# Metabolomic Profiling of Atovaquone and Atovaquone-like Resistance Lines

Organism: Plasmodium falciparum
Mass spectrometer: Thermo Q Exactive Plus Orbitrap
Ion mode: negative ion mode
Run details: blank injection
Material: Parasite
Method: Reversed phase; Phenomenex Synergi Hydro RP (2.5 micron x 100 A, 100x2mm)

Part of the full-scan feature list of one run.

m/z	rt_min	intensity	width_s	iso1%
567.402	19.42	5.6e4	9	-
371.255	19.43	4.1e5	9	19
316.250	19.43	3.1e5	6	19
274.203	19.43	1.6e5	9	-
409.271	19.43	1.5e5	15	-
293.187	19.43	1.3e5	8	-
580.434	19.43	1.0e5	10	-
494.397	19.43	9.7e4	7	-
394.333	19.43	7.5e4	6	-
473.396	19.43	7.2e4	11	-
347.211	19.43	6.7e4	6	-
415.282	19.43	6.6e4	52	-
542.479	19.43	5.6e4	9	-
270.199	19.43	5.3e4	3	-
305.209	19.44	1.6e5	6	-
335.211	19.44	1.4e5	17	-
336.218	19.44	1.1e5	27	-
322.239	19.44	8.6e4	8	-
549.391	19.44	8.3e4	8	-
391.274	19.44	7.6e4	14	-
404.263	19.44	6.6e4	13	-
293.224	19.44	6.3e4	9	-
639.470	19.44	6.1e4	4	-
410.255	19.44	6.0e4	54	-
303.218	19.44	5.5e4	4	-
375.242	19.44	5.3e4	7	-
405.259	19.45	1.3e5	13	30
425.266	19.45	1.0e5	9	-
592.433	19.45	1.0e5	10	-
563.407	19.45	8.9e4	6	-
588.402	19.45	7.7e4	4	-
323.271	19.46	2.2e5	6	22
384.240	19.46	2.0e5	8	-
294.208	19.46	1.9e5	15	18
435.270	19.46	1.4e5	5	-
507.344	19.46	7.6e4	6	-
434.273	19.46	7.4e4	6	-
316.169	19.46	5.9e4	8	-
388.233	19.47	1.1e5	6	-
368.292	19.47	6.3e4	11	-
